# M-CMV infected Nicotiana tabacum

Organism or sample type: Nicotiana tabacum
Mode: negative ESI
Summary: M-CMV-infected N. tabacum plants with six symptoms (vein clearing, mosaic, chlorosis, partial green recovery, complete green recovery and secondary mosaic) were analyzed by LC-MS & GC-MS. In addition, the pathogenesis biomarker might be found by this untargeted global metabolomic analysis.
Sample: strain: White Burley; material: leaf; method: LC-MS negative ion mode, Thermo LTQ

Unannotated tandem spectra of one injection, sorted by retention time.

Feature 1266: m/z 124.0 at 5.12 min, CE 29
Product m/z: 59.8 61.7 79.1 79.7 80.9 90.7 91.9 96.8 104.9 106.9 123.8
INTENSITY: 117 212 54 161 46 286 25 68 88 32 999

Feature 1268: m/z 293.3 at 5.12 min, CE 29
Product m/z: 171.0 172.0 185.0 186.1 193.1 197.0 211.1 221.2 231.2 235.1 236.0 248.2 249.2 274.1 275.1 276.1 290.2
INTENSITY: 205 11 91 57 16 21 24 41 14 77 96 23 37 45 999 34 13

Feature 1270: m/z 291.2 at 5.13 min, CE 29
Product m/z: 124.9 127.0 141.1 147.0 165.0 170.9 185.0 186.0 193.1 197.1 199.1 209.0 213.1 223.1 245.2 247.2 248.2 271.2 273.2 274.2 275.2 289.2
INTENSITY: 61 33 22 22 20 111 999 89 62 151 32 60 18 29 27 200 32 16 568 83 49 61

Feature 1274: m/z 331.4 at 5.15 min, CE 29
Product m/z: 313.2 314.2 331.3
INTENSITY: 999 231 255

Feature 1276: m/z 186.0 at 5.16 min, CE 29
Product m/z: 90.8 91.8 92.9 115.8 116.8 118.9 122.0 122.8 124.0 125.0 135.8 141.0 146.0 147.0 148.0 149.0 153.8 154.9 165.9 167.0 168.0 186.1
INTENSITY: 177 203 134 128 112 83 123 133 234 249 85 215 150 377 332 96 105 85 358 999 464 626

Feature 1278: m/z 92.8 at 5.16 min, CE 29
Product m/z: 59.9 61.9 92.7
INTENSITY: 1 1 999

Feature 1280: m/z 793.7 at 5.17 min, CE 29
Product m/z: 225.0 537.3 538.4 539.5 555.5
INTENSITY: 54 999 263 15 23

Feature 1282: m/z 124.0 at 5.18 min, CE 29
Product m/z: 58.9 59.8 61.7 79.5 80.8 90.8 95.1 97.0 103.8 104.8 108.9 123.8
INTENSITY: 6 67 326 224 83 228 8 25 44 95 31 999

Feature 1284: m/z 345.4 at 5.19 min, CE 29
Product m/z: 313.3 314.2 327.3 331.3 332.2
INTENSITY: 999 232 32 279 73

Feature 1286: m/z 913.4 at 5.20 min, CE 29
Product m/z: 255.4 277.2 287.1 301.3 305.0 318.8 343.3 361.2 379.2 397.2 415.2 543.2 565.5 635.2 652.7 653.4 657.2 674.8 675.4 793.6 815.4 893.6
INTENSITY: 44 195 66 40 38 11 11 39 999 510 57 27 31 799 36 298 848 18 255 15 11 14

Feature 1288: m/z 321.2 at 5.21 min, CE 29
Product m/z: 96.9 148.9 164.9 207.1 245.3 263.2 277.1 285.2 303.1
INTENSITY: 27 15 53 29 16 59 164 32 999

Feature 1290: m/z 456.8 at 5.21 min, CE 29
Product m/z: 215.5 247.2 290.4 293.1 310.2 317.1 349.6 367.5 380.4 390.9 394.5 395.5 399.2 403.5 412.4 413.2 419.3 425.2 435.4 437.5 438.3 439.4
INTENSITY: 62 102 76 79 89 122 65 78 119 63 78 104 67 68 999 337 261 87 118 267 72 198

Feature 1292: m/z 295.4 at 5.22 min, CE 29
Product m/z: 171.0 172.1 185.1 186.1 188.9 197.3 198.1 210.0 224.1 236.1 237.2 250.1 251.2 277.2 278.4 295.0
INTENSITY: 766 52 23 28 11 13 10 10 14 11 28 11 34 999 182 80

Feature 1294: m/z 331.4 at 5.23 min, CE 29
Product m/z: 313.3 314.3 331.3
INTENSITY: 999 233 248

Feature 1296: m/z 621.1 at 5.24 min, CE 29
Product m/z: 435.2 449.1 453.2 477.2 495.3 519.1 533.0 537.0 551.1 561.0 579.2
INTENSITY: 12 13 21 31 12 47 27 999 123 71 136

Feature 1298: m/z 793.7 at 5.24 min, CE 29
Product m/z: 224.8 255.2 537.4 538.4 539.4 555.3
INTENSITY: 47 13 999 241 18 21

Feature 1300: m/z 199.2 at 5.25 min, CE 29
Product m/z: 180.9 199.1
INTENSITY: 21 999

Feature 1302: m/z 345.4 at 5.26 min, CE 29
Product m/z: 313.3 314.3 327.2 331.3 332.3
INTENSITY: 999 244 31 266 78

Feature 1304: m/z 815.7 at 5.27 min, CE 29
Product m/z: 277.3 537.4 538.3 555.4 559.3 560.5 577.4
INTENSITY: 16 999 237 16 823 209 32

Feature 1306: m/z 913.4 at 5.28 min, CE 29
Product m/z: 255.3 277.2 286.9 301.2 305.2 319.0 361.2 379.1 397.1 415.3 495.1 543.5 547.2 565.4 634.7 635.4 653.4 656.7 657.3 675.3 793.6 893.8
INTENSITY: 59 254 48 37 56 19 27 999 614 72 17 22 15 44 139 680 302 75 730 328 19 14

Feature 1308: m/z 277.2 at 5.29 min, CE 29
Product m/z: 190.9 192.1 206.1 233.1 234.1
INTENSITY: 24 20 17 999 159

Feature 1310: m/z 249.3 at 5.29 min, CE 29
Product m/z: 151.0 205.1 206.2 229.0 230.2 231.1 232.1 247.1 249.2
INTENSITY: 70 999 137 26 12 169 18 135 23

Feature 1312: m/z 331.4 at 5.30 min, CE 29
Product m/z: 313.3 314.3 331.3
INTENSITY: 999 234 248

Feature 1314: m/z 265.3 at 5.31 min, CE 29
Product m/z: 79.8 96.7 221.1 265.0
INTENSITY: 12 999 37 42

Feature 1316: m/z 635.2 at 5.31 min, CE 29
Product m/z: 449.3 467.2 491.3 533.2 551.1 575.0 593.1
INTENSITY: 15 48 27 30 999 28 63

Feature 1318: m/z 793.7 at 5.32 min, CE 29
Product m/z: 224.9 255.2 537.4 538.3 539.5 555.4 701.8
INTENSITY: 55 21 999 286 43 30 19

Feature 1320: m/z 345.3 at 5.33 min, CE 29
Product m/z: 313.2 314.2 327.3 331.2 332.3
INTENSITY: 999 229 20 268 77

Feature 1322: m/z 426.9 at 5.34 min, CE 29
Product m/z: 213.1
INTENSITY: 999

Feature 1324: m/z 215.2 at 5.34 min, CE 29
Product m/z: 196.0 215.1
INTENSITY: 80 999

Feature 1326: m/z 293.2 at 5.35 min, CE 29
Product m/z: 124.9 126.9 137.0 139.0 140.1 153.0 175.0 189.1 191.1 192.0 203.1 221.1 224.1 229.2 231.2 236.1 245.1 246.2 247.2 248.2 275.2 276.2
INTENSITY: 43 42 46 240 34 195 44 38 255 47 52 58 43 87 67 135 999 188 528 111 219 48
